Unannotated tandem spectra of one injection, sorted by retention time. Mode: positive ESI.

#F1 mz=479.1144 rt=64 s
Mass = 53.0290 55.9627 72.9630 77.0500 80.9076 95.9330 117.9553 140.1547 269.1792 417.7098 435.1298 461.1020 461.1503 479.1130
Relative intensity = 1.8 2.0 2.6 2.0 2.4 2.3 2.3 2.3 2.6 2.1 7.3 10.0 7.1 100.0

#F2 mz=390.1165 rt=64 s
Mass = 81.0850 136.9344 149.0234 163.8786 201.0730 215.0885 301.1158 302.7849 329.1139 345.1056 345.1459 347.1187 347.1592 359.1225 373.0983 373.1364 374.0883 374.1255
Relative intensity = 17.0 16.3 51.1 16.2 18.6 34.2 16.4 18.0 29.2 46.1 26.9 72.0 18.3 19.3 100.0 83.0 27.2 28.4

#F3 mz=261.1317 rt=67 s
Mass = 50.9024 59.8944 95.9622 170.1422 172.9544 174.0900 212.0905 216.1009 244.1141 244.1335
Relative intensity = 32.0 30.8 33.9 34.4 49.3 31.1 33.6 82.5 100.0 85.7

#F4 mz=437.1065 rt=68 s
Mass = 88.0475 103.1257 113.9565 228.8073 327.1246 330.3933 363.1172 373.0982 375.1076 375.1496 377.1375 391.1099 393.1210 401.1361 402.1227 419.0923 419.1479 437.1013
Relative intensity = 1.9 1.9 1.9 2.1 3.4 2.0 2.1 3.2 5.4 4.1 3.6 6.9 6.2 2.1 3.5 13.2 10.8 100.0

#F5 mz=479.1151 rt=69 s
Mass = 85.9669 87.0924 93.0804 103.8748 115.9898 139.9479 145.8528 251.2738 304.3368 311.0974 335.3600 417.1200 433.1249 435.1257 445.2528 461.1003 461.1563 479.1141
Relative intensity = 2.6 2.8 3.2 3.0 2.9 2.7 3.0 3.3 3.1 2.8 3.1 7.0 5.9 5.3 2.9 15.5 6.9 100.0

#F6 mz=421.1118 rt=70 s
Mass = 140.9904 199.8472 311.0926 313.1184 341.1062 348.9131 357.1053 359.1150 359.1604 367.0026 368.6639 375.1158 375.1559 377.1268 385.0997 403.1071 403.1548 421.1163
Relative intensity = 1.8 1.8 1.8 1.8 1.8 1.7 3.9 3.9 2.0 1.8 1.7 5.4 1.9 7.1 3.7 15.0 5.1 100.0

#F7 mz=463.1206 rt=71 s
Mass = 146.0189 209.9146 223.0605 225.2694 232.1203 266.0980 269.1142 355.1283 358.3914 372.1674 375.1157 399.1191 401.1301 411.6613 417.1291 419.1427 445.1138 463.1259
Relative intensity = 2.6 2.7 2.7 2.7 2.6 2.3 4.3 4.6 2.7 2.4 2.8 2.8 6.9 2.5 2.8 6.3 17.0 100.0

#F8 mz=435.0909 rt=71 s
Mass = 59.0684 74.8911 74.9215 81.8908 98.9836 309.7686 371.1210 373.0873 373.1328 375.1176 389.0942 389.1333 391.1059 391.1402 399.1150 417.0757 417.1257 435.0916
Relative intensity = 3.3 3.1 3.0 3.1 6.9 3.0 6.4 6.1 5.5 6.0 7.0 8.8 6.2 5.8 5.2 11.9 19.5 100.0

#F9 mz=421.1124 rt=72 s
Mass = 135.0414 311.0900 329.1078 347.1240 357.1028 357.1433 359.0746 359.1180 361.1030 375.1134 377.0861 377.1275 385.0978 385.1386 387.0813 403.1045 403.1555 421.1155
Relative intensity = 1.9 1.9 1.9 2.0 4.3 2.0 2.1 4.8 2.0 7.0 2.1 5.3 2.6 3.6 1.9 14.6 7.1 100.0

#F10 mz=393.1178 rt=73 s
Mass = 229.0853 261.1238 313.1174 329.0745 329.1114 331.1219 332.1138 333.1060 347.0849 347.1226 349.0980 349.1385 365.1371 375.0726 375.1161 375.1563 376.1046 393.1231
Relative intensity = 1.9 1.9 2.0 2.0 3.2 6.1 1.9 4.6 2.5 10.7 3.0 4.1 3.3 4.2 19.6 6.7 4.2 100.0

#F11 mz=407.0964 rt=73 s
Mass = 301.1069 319.1220 343.0875 343.1256 345.0979 347.1230 358.0247 361.0971 361.1361 363.1105 363.1501 371.1207 372.0409 389.0851 389.1346 390.0488 390.1212 407.0924
Relative intensity = 3.2 3.8 3.9 4.0 4.9 4.4 2.1 4.9 7.1 4.5 2.7 3.0 4.5 10.2 16.0 3.4 3.4 100.0

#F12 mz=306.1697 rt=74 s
Mass = 130.0849 226.7477 260.0910 260.1293 261.1216 262.1049 278.1029 288.0869 288.1238 289.1174 306.1695
Relative intensity = 0.6 0.5 1.6 0.6 0.6 0.8 1.2 1.4 1.4 0.8 100.0

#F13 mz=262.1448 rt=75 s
Mass = 216.1021 234.1119 244.0956 244.1346 262.1430
Relative intensity = 0.9 0.7 0.8 1.1 100.0

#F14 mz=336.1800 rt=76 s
Mass = 124.9717 180.1011 262.1068 274.1423 276.0871 277.1189 290.1034 290.1401 291.1349 292.1259 292.1618 304.0813 318.0999 318.1401 318.1722 319.0915 319.1292 336.1810
Relative intensity = 0.6 1.3 0.6 0.6 0.9 0.8 1.8 1.5 0.7 0.7 1.3 0.6 4.0 2.5 1.1 1.1 1.2 100.0

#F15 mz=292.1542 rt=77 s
Mass = 149.8375 232.0974 246.1130 264.0850 274.1044 274.1461 275.1044 275.1411 292.1555
Relative intensity = 0.5 0.7 1.0 0.8 1.8 0.6 0.9 0.7 100.0

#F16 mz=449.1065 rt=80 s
Mass = 65.0558 112.9149 169.9667 175.0885 175.1176 194.7801 199.0565 205.7911 353.0805 385.0974 387.1146 387.1530 403.1116 405.1217 405.1600 431.0909 431.1459 449.1009
Relative intensity = 2.5 2.3 2.6 2.7 3.5 3.5 2.8 2.4 2.7 5.6 5.5 4.6 7.4 5.5 5.1 15.4 17.4 100.0

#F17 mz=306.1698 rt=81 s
Mass = 111.0803 130.0857 196.1188 206.1169 232.0970 245.1278 246.0760 260.0922 278.1031 288.0890 288.1272 288.1646 289.1201 306.1713
Relative intensity = 0.7 0.9 0.9 0.5 0.8 0.5 0.8 1.1 1.8 1.0 1.3 0.7 1.3 100.0

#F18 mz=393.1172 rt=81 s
Mass = 270.1130 329.1098 330.0959 331.1236 333.1075 333.1464 347.0806 347.1231 347.1607 349.0908 349.1353 357.1072 361.1001 365.1354 375.0765 375.1166 375.1568 393.1221
Relative intensity = 2.0 4.6 3.1 3.8 5.8 2.9 2.4 11.9 2.2 3.2 5.0 5.7 3.8 3.6 3.7 26.6 7.0 100.0

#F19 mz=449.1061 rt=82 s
Mass = 125.8770 256.1441 329.1106 341.1046 357.1010 359.1202 375.1132 385.1022 387.1116 403.1120 403.1503 405.1219 413.0899 413.1342 421.1187 431.0927 431.1506 449.1012
Relative intensity = 3.6 2.3 3.7 2.4 3.8 2.5 4.1 4.8 6.4 6.3 5.4 6.2 2.4 4.4 2.4 12.5 13.5 100.0

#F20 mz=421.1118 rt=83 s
Mass = 231.0840 329.1083 331.1277 347.1233 350.1293 357.1087 359.1204 360.1104 361.1039 375.1161 375.1544 376.1418 377.1298 377.1751 385.1031 403.1064 403.1562 421.1113
Relative intensity = 4.5 3.0 3.5 3.7 2.0 7.6 6.8 2.3 3.7 9.1 2.5 2.2 7.0 3.0 5.9 18.8 9.7 100.0

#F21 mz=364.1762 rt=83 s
Mass = 144.0779 275.1387 301.1141 302.1019 303.0956 303.1320 305.1122 319.0900 319.1280 320.1130 321.1457 329.1124 337.1049 337.1444 347.0838 347.1234 347.1609 348.1109
Relative intensity = 7.8 10.6 16.2 11.5 9.1 15.7 18.7 20.5 45.6 12.6 12.4 17.2 11.2 14.0 26.3 100.0 21.9 13.1

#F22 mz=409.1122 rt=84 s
Mass = 192.0658 208.1163 285.1107 303.0853 330.1011 335.1244 345.1041 347.0731 347.1126 349.1018 363.1155 365.1296 373.1017 373.1401 391.1067 391.1552 392.1381 409.1113
Relative intensity = 3.9 4.0 4.2 4.4 4.0 5.5 8.9 3.9 9.6 4.6 14.4 5.2 10.4 4.0 31.1 19.8 5.2 100.0

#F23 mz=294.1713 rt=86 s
Mass = 244.1164 248.0920 248.1288 250.1050 262.1069 262.1278 276.0811 276.1212 277.1176 294.1698
Relative intensity = 0.9 1.2 0.6 0.6 0.5 0.6 2.0 1.8 0.6 100.0

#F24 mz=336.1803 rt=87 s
Mass = 94.0733 180.1015 234.1125 272.0941 274.1458 277.1191 290.1049 291.1331 292.1643 300.0886 308.1174 318.0641 318.1023 318.1375 318.1732 319.0946 319.1305 336.1832
Relative intensity = 0.6 3.2 0.6 0.7 0.6 0.9 2.1 0.6 0.8 0.9 1.2 0.6 3.0 2.2 1.3 0.6 1.4 100.0

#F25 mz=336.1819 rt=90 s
Mass = 125.8751 180.1014 182.9896 235.9577 246.1126 272.0916 276.0887 277.1173 290.1042 290.1419 291.0999 291.1299 300.0862 308.1151 318.0942 318.1373 319.1289 336.1807
Relative intensity = 0.6 3.0 0.6 0.6 0.8 1.4 0.8 0.7 2.2 0.9 0.6 1.6 0.5 0.8 3.8 2.4 1.5 100.0

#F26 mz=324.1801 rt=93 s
Mass = 218.0812 232.0978 234.1124 250.1067 260.0925 260.1292 262.1072 264.0884 278.0986 279.1335 288.0886 288.1237 292.1400 306.0991 306.1373 306.1726 307.1299 324.1814
Relative intensity = 0.7 0.8 1.0 0.7 1.1 0.8 0.8 0.9 2.9 0.7 0.8 0.8 1.0 3.9 2.2 1.1 1.3 100.0

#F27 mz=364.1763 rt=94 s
Mass = 201.0916 259.0973 301.1179 302.1006 305.1123 319.0905 319.1285 320.1141 321.1049 321.1450 329.1118 333.1099 333.1464 337.1412 347.0853 347.1241 347.1607 348.1030
Relative intensity = 7.9 11.1 23.9 10.3 23.2 22.2 54.0 12.6 12.8 18.6 17.7 13.0 8.9 10.9 31.3 100.0 22.6 20.8

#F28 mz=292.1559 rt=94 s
Mass = 232.0953 246.0756 246.1125 248.1281 264.1218 274.0741 274.1038 274.1424 275.1032 292.1541
Relative intensity = 0.7 0.8 1.2 0.6 0.8 0.6 2.1 1.7 0.7 100.0

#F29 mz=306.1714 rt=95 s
Mass = 218.0807 232.0960 244.0968 260.0917 261.1223 262.1064 262.1448 262.1798 278.1027 288.0879 288.1246 288.1606 289.1168 306.1697
Relative intensity = 0.6 0.7 0.7 1.2 1.0 0.7 0.7 0.9 1.1 1.2 2.1 0.5 1.0 100.0

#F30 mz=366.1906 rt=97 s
Mass = 277.1178 278.1028 293.1106 303.0955 303.1319 307.0922 307.1281 321.1069 321.1446 322.0886 322.1277 331.0905 331.1287 335.1263 339.1190 349.1057 349.1339 350.1193
Relative intensity = 11.9 10.6 11.2 25.8 17.4 18.6 11.3 62.9 27.3 9.5 10.9 12.7 14.2 9.6 10.2 100.0 88.7 20.8

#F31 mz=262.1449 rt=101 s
Mass = 216.1017 234.0751 234.1124 244.0966 244.1330 262.1430
Relative intensity = 0.9 0.5 0.8 0.8 0.7 100.0

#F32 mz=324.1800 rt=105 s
Mass = 232.0978 234.1126 252.1237 260.0899 264.0879 264.1250 278.0992 278.1427 279.1352 288.0879 296.1135 306.0644 306.0938 306.1376 306.1725 307.0964 307.1318 324.1821
Relative intensity = 0.9 0.8 0.6 1.2 0.6 0.5 2.4 0.9 0.9 0.6 0.7 0.6 3.2 2.7 1.1 0.7 1.3 100.0

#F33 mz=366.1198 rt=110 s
Mass = 262.1054 293.1119 303.0980 303.1313 305.1101 305.1484 307.0961 307.1238 321.1056 321.1439 331.0901 331.1268 332.1121 335.1231 339.1179 349.1008 349.1386 350.1236
Relative intensity = 11.0 12.2 15.3 15.9 12.4 12.1 17.2 15.9 46.9 28.0 17.1 19.3 10.6 13.0 10.9 75.6 100.0 20.2

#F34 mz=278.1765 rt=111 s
Mass = 105.0686 163.0856 176.1424 190.0849 204.1009 218.0794 218.1180 232.0944 232.1322 233.1276 234.1116 246.1120 250.1057 260.0888 260.1265 260.1639 261.1235 278.1743
Relative intensity = 0.5 0.9 0.8 0.5 0.7 0.7 0.8 1.9 1.0 0.9 0.6 2.5 1.3 1.8 2.2 0.7 0.8 100.0

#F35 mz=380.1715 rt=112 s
Mass = 303.0986 307.1293 317.1116 318.0981 319.1277 321.1076 321.1458 335.1238 335.1622 336.1055 337.1413 345.1082 346.1307 349.1067 363.1193 363.1549 364.1037 380.1674
Relative intensity = 16.2 11.1 29.9 10.7 12.6 23.1 10.5 67.5 11.1 14.3 12.2 33.8 10.7 14.3 100.0 56.6 10.5 65.7

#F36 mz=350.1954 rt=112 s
Mass = 286.1101 289.1187 290.1066 304.0842 304.1229 305.1146 305.1491 306.1411 306.1745 314.1024 314.1399 322.1289 332.0776 332.1165 332.1546 333.1072 333.1453 350.1967
Relative intensity = 1.8 1.2 1.6 1.4 3.2 2.1 1.1 1.0 1.3 1.4 1.1 2.0 1.7 8.4 3.8 2.6 3.0 100.0

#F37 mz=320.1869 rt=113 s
Mass = 246.0771 246.1110 256.1332 260.0900 274.1042 274.1450 275.1370 276.1258 292.1211 302.1022 302.1409 303.0967 303.1338 320.1853
Relative intensity = 0.6 0.5 0.5 0.7 1.4 1.0 0.8 0.9 1.3 2.8 2.3 1.4 1.0 100.0

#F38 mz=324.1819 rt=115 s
Mass = 260.0894 262.1092 264.0856 264.1255 278.0995 278.1411 279.1322 288.0843 288.1249 292.1404 296.1151 306.0938 306.1329 306.1766 307.1281 324.1825
Relative intensity = 0.9 0.7 0.7 0.7 2.0 0.7 0.9 0.8 0.7 0.7 0.7 2.9 1.8 1.0 1.5 100.0

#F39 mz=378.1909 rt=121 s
Mass = 287.0965 305.1128 315.0935 315.1317 317.1116 319.0932 319.1290 333.1069 333.1459 334.1289 335.1232 335.1631 343.1280 347.1212 361.1025 361.1411 362.1277 378.1930
Relative intensity = 5.9 6.2 7.6 6.4 8.7 8.1 9.9 17.7 19.5 7.4 7.6 9.0 12.3 8.1 38.4 54.9 9.7 100.0

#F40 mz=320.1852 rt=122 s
Mass = 217.0968 232.0967 246.1129 256.0971 256.1331 260.1333 274.0722 274.1031 276.1239 284.1279 292.1167 292.1611 302.1020 302.1433 302.1769 303.0990 303.1346 320.1866
Relative intensity = 0.8 0.7 0.9 0.9 0.6 0.6 0.7 2.2 0.7 0.6 1.6 0.6 2.9 2.5 0.7 2.2 1.3 100.0

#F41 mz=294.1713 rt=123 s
Mass = 220.0966 230.1167 234.0750 234.1118 248.0892 248.1293 249.1236 250.1066 258.1114 276.0846 276.1203 276.1575 277.1169 294.1697
Relative intensity = 0.6 0.5 0.6 0.6 1.3 0.7 0.9 0.5 0.5 2.1 2.6 1.4 0.9 100.0

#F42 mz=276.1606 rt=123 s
Mass = 204.1013 230.0803 230.1148 232.1322 248.0894 258.0772 258.1095 258.1487 259.1089 276.1584
Relative intensity = 0.6 1.0 1.1 1.0 0.9 0.7 1.4 1.1 0.5 100.0

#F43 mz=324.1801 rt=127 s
Mass = 232.0970 234.1129 250.1042 260.0897 260.1292 262.1080 264.0843 264.1250 278.0995 278.1393 279.1337 288.0871 288.1210 306.0939 306.1377 306.1725 307.1281 324.1816
Relative intensity = 0.7 0.7 0.7 1.1 0.5 0.7 0.9 0.6 2.3 0.9 1.2 0.8 0.8 3.1 2.9 1.4 1.4 100.0

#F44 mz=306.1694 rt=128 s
Mass = 216.1014 232.0972 244.0981 247.1080 260.0901 260.1269 260.1482 261.1236 262.1435 264.0854 278.0987 288.0829 288.1246 288.1602 289.1194 306.1705
Relative intensity = 0.6 0.7 0.5 0.6 1.3 0.6 1.6 1.0 0.5 0.7 0.9 1.6 2.7 0.5 1.3 100.0

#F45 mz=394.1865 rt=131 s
Mass = 303.1270 317.1108 321.1078 331.0878 331.1263 332.1129 333.1430 335.1213 349.0991 349.1389 350.1197 351.1569 359.1232 363.1166 377.0944 377.1345 377.1725 378.1166
Relative intensity = 8.1 10.8 8.6 9.6 24.3 14.6 12.4 26.0 14.6 39.6 11.3 9.0 22.8 20.3 18.2 100.0 28.3 13.1

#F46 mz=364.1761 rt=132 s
Mass = 275.1387 291.1321 301.1172 302.1026 303.1326 305.1132 319.1287 320.1092 321.1456 329.1126 333.1096 333.1458 337.1405 347.0844 347.1245 347.1619 348.1094 364.1770
Relative intensity = 5.2 4.6 9.6 5.2 5.6 10.2 24.7 6.1 10.4 9.4 9.6 5.8 7.0 7.5 62.5 19.6 7.6 100.0

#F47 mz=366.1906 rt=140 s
Mass = 293.1137 303.1005 303.1323 304.1157 305.1499 307.1286 321.1082 321.1442 322.1292 323.1626 331.0924 331.1284 335.1243 349.1019 349.1401 349.1781 350.1213 366.1920
Relative intensity = 3.5 3.7 3.5 3.2 4.8 5.2 7.2 9.1 3.9 2.6 3.0 7.3 6.1 9.3 30.3 4.0 5.0 100.0

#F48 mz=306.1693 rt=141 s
Mass = 232.0988 244.1342 246.0788 246.1088 260.0898 260.1286 260.1481 261.1237 262.1089 278.1002 278.1417 288.0853 288.1259 288.1623 289.1203 306.1719
Relative intensity = 0.8 0.5 0.6 0.8 1.7 0.5 2.4 0.8 0.6 1.1 0.7 2.0 3.1 1.3 1.2 100.0

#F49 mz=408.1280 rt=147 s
Mass = 317.1094 331.1275 335.1223 345.1058 345.1391 347.1123 349.1040 349.1391 359.1249 363.1169 363.1555 364.1391 373.0994 373.1372 377.1351 391.1058 391.1519 392.1324
Relative intensity = 15.9 18.3 18.5 28.0 23.1 16.3 20.0 22.0 13.4 42.6 29.1 15.3 20.4 25.6 29.5 60.1 100.0 13.8

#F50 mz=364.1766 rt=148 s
Mass = 275.1409 291.1322 301.1169 303.1322 304.1170 305.1102 319.1270 320.1119 321.1436 329.1100 329.1486 333.1070 333.1441 337.1407 347.1227 347.1599 348.1059 364.1755
Relative intensity = 2.7 3.0 3.1 3.0 2.4 5.1 12.1 3.2 3.9 4.3 3.1 4.6 3.8 2.8 25.0 13.0 3.0 100.0

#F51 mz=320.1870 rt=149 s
Mass = 146.0444 220.1339 230.1190 246.1500 258.1129 260.0936 274.1048 274.1484 275.1047 275.1378 276.1260 284.1288 292.1209 302.1008 302.1427 302.1775 303.1354 320.1873
Relative intensity = 1.2 0.6 0.6 0.7 0.6 0.7 1.7 0.6 0.8 0.9 0.8 0.6 1.1 2.6 2.5 1.1 1.4 100.0

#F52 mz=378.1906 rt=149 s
Mass = 288.1198 314.1061 315.1326 316.1221 317.1148 318.1034 332.1192 332.1571 333.1470 334.1336 342.1367 346.1380 350.1209 360.1074 360.1490 360.1850 361.1418 378.1942
Relative intensity = 1.6 1.8 1.6 1.3 1.3 1.6 5.0 2.6 2.4 1.3 2.2 1.7 2.3 5.7 8.4 1.7 3.8 100.0

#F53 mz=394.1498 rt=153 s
Mass = 317.1133 321.1098 331.1284 332.1106 333.1398 335.1252 345.1084 349.1387 350.1203 351.1577 359.1239 359.1601 360.1058 363.1203 377.0956 377.1362 377.1733 378.1135
Relative intensity = 16.5 11.8 21.5 10.7 13.4 28.1 12.1 42.5 12.6 10.8 27.8 10.8 11.5 26.6 11.1 100.0 38.8 11.2

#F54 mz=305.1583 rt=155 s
Mass = 204.1024 216.1015 232.0981 246.0772 246.1097 260.0894 260.1255 261.1220 262.1086 262.1457 278.1008 278.1410 288.0900 288.1205 288.1581 289.1196 289.1559 305.1573
Relative intensity = 2.5 2.8 3.8 3.3 4.5 6.9 6.7 4.1 2.9 2.7 4.2 3.5 6.8 13.6 6.5 5.3 2.6 100.0

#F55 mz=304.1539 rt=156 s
Mass = 213.0893 215.1058 216.0998 231.0975 245.1273 259.1060 259.1427 260.1265 261.1259 261.1604 273.1232 277.1174 277.1532 287.0648 287.1012 287.1388 288.1234 304.1540
Relative intensity = 2.4 2.4 2.6 4.0 2.4 7.7 3.8 3.3 4.0 4.1 7.1 7.0 3.5 4.3 12.7 16.8 3.3 100.0

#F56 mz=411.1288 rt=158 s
Mass = 319.1282 333.1071 333.1449 337.1400 347.1228 349.1353 351.1194 351.1559 361.1066 365.1340 365.1728 375.1142 375.1618 376.1034 379.1129 379.1485 393.1256 393.1718
Relative intensity = 16.1 27.5 16.4 37.5 38.2 20.4 29.8 18.3 18.5 58.5 19.1 32.0 22.7 14.8 33.5 26.8 100.0 67.6

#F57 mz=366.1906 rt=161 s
Mass = 289.1196 293.1154 303.1332 304.1167 305.1507 307.1295 317.1149 321.1092 321.1460 322.1253 323.1573 331.1295 335.1260 349.1038 349.1409 349.1782 350.1196 366.1930
Relative intensity = 2.4 2.1 3.1 2.2 1.7 5.4 1.7 3.0 6.3 2.7 2.3 3.5 5.4 5.4 18.9 5.0 3.1 100.0

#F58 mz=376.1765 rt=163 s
Mass = 286.1054 312.1255 314.1417 315.1334 316.1240 330.0997 330.1376 331.1282 331.1648 332.1926 344.1215 348.1460 358.0931 358.1333 358.1711 359.1247 359.1618 376.1763
Relative intensity = 0.8 0.9 0.8 0.8 1.4 1.2 2.8 1.4 1.1 0.8 0.9 1.5 0.9 4.9 2.6 1.9 1.0 100.0

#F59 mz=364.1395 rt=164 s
Mass = 303.1349 305.1118 319.1285 319.1646 320.1134 321.1456 321.1820 329.1110 329.1482 333.1084 333.1451 337.1397 346.1305 346.1675 347.1235 347.1618 348.1469 364.1406
Relative intensity = 5.3 12.6 19.9 6.4 5.8 7.7 5.5 5.1 5.0 11.9 14.3 8.8 7.0 6.7 44.1 37.5 5.2 100.0

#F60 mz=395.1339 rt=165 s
Mass = 288.1226 317.1112 321.1075 321.1450 331.1251 332.1139 335.1229 345.1091 349.1391 350.1206 351.1544 359.1209 359.1596 363.1183 363.1558 377.1341 377.1726 378.1195
Relative intensity = 11.2 17.7 16.8 10.8 27.0 12.1 36.6 12.2 42.4 11.8 12.8 24.7 14.2 35.8 16.2 100.0 39.2 10.8

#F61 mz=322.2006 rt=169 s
Mass = 244.0950 248.0905 248.1269 258.1108 260.1264 262.1053 276.0856 276.1214 277.1188 286.1082 290.0986 294.1323 304.0827 304.1196 304.1562 305.1147 305.1506 322.2021
Relative intensity = 1.3 0.9 0.8 1.4 1.3 1.5 1.3 3.3 1.2 1.2 1.4 1.5 1.5 5.7 3.0 1.1 0.9 100.0

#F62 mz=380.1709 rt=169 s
Mass = 303.1340 307.1289 317.1107 317.1451 318.0982 321.1079 321.1444 335.1247 335.1617 345.1081 345.1456 349.1038 349.1411 362.1254 363.1217 363.1545 364.1409 380.1669
Relative intensity = 6.5 8.9 7.3 6.7 5.8 7.8 11.3 18.6 10.9 8.3 11.8 8.2 15.8 8.3 32.3 39.4 6.5 100.0

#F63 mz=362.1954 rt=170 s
Mass = 298.1045 301.1158 302.0988 316.1193 316.1572 317.1480 318.1388 318.1758 326.1357 330.1028 330.1405 334.1289 344.1156 344.1510 344.1886 345.1080 345.1436 362.1959
Relative intensity = 1.4 1.1 1.8 4.3 1.8 2.1 1.1 1.2 1.2 1.2 2.2 2.5 6.6 5.6 1.0 1.4 2.7 100.0

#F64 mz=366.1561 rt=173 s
Mass = 289.1174 293.1140 304.1193 306.1327 307.1294 317.1139 321.1449 322.1246 331.1298 335.1258 335.1618 348.1469 348.1815 349.1032 349.1409 349.1783 350.1221 366.1575
Relative intensity = 10.5 9.2 8.1 10.7 19.4 8.2 24.2 11.1 16.2 31.2 8.9 14.1 7.0 11.8 70.8 21.7 11.5 100.0

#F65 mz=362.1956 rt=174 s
Mass = 285.1224 289.1195 299.1367 303.0963 303.1332 317.1116 317.1494 318.1369 319.1646 327.1322 331.0929 331.1289 335.1240 345.1066 345.1452 345.1835 346.1287 362.1974
Relative intensity = 1.8 2.5 1.7 2.4 4.8 4.3 6.6 1.5 3.4 1.7 2.0 7.9 2.6 6.1 14.7 2.6 2.5 100.0

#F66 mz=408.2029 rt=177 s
Mass = 331.1292 335.1255 345.1444 346.1307 347.1181 349.1377 359.1254 363.1192 363.1560 364.1425 373.1379 377.1363 377.1753 390.1930 391.1102 391.1517 391.1914 408.2028
Relative intensity = 4.0 4.3 4.7 2.5 2.4 7.5 4.9 2.3 7.0 2.7 4.5 9.5 3.7 3.1 4.9 21.0 8.4 100.0

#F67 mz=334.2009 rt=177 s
Mass = 246.1101 260.1288 270.1113 274.1048 288.0899 288.1211 289.1198 290.1425 298.1445 302.0996 306.1368 316.0845 316.1221 316.1515 316.1932 317.1148 317.1528 334.2032
Relative intensity = 0.8 0.8 1.0 1.2 0.9 2.5 1.0 0.8 1.4 0.9 1.4 1.2 4.6 4.2 0.6 1.3 1.0 100.0

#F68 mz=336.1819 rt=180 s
Mass = 231.0993 246.1112 259.1048 263.1050 273.1206 274.1063 277.1170 291.1330 292.1160 293.1489 301.1157 305.1128 305.1489 309.1459 319.1283 319.1650 320.1122 336.1804
Relative intensity = 5.2 5.2 4.8 5.3 5.0 4.9 14.8 24.7 12.0 7.7 6.4 20.3 7.7 5.7 51.6 15.9 13.0 100.0

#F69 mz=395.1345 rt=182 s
Mass = 331.1307 335.1234 348.1464 349.1392 349.1785 363.1193 363.1560 376.1415 377.1326 377.1723
Relative intensity = 18.3 44.2 18.7 48.8 21.4 41.2 30.3 28.5 93.1 100.0

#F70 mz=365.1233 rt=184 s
Mass = 119.0856 291.1362 303.1730 304.1546 305.1508 319.1292 319.1680 320.1143 321.1829 329.1112 329.1485 333.1099 333.1463 346.1305 346.1688 347.1254 347.1623 347.2039
Relative intensity = 12.0 17.9 13.4 11.9 24.2 36.5 32.8 13.0 19.9 12.5 13.3 17.9 42.0 11.7 25.9 45.0 100.0 13.4

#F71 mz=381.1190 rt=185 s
Mass = 304.1182 318.0986 318.1358 322.1294 335.1245 335.1614 336.1093 336.1465 346.1302 349.1384 350.1275 363.1187 363.1573 364.1030 364.1417 364.1802 364.2146 381.1206
Relative intensity = 18.3 11.2 22.2 18.1 11.0 10.3 12.3 23.6 22.9 13.9 18.8 10.3 29.2 16.3 57.5 34.6 9.8 100.0

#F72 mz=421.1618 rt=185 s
Mass = 117.8941 157.9445 163.9124 180.9690 225.1624 249.2795 333.0604 343.1289 361.1398 375.1573 375.1952 385.1429 388.1480 389.1366 389.1735 393.1276 403.1464 403.1890
Relative intensity = 12.7 21.6 14.1 14.3 14.3 12.9 15.9 19.5 39.5 41.4 19.6 36.8 15.6 43.4 28.5 20.6 100.0 33.1

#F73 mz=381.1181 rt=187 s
Mass = 304.1190 308.1127 318.1329 322.1281 332.1122 336.1443 346.1266 349.1399 350.1213 363.1156 363.1558 364.1015 364.1400 364.1802 364.2129 381.1191
Relative intensity = 11.2 8.2 17.0 15.9 8.5 16.6 11.8 10.5 17.5 10.3 34.8 11.2 43.7 24.7 9.5 100.0

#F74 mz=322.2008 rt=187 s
Mass = 234.1106 244.0945 248.0917 248.1287 258.1103 260.1249 262.1056 276.0853 276.1246 278.1367 286.1062 286.1431 290.1040 294.1334 304.0837 304.1206 304.1569 322.2027
Relative intensity = 1.0 0.9 0.9 0.8 1.2 0.9 2.5 0.9 3.1 0.8 1.1 0.8 1.6 1.3 1.7 6.4 3.1 100.0

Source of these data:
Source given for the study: environmental samples
MS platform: Q Exactive
Study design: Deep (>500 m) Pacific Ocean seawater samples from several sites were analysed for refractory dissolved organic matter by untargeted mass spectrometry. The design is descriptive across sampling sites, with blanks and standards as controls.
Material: deep seawater dissolved organic matter
Setting: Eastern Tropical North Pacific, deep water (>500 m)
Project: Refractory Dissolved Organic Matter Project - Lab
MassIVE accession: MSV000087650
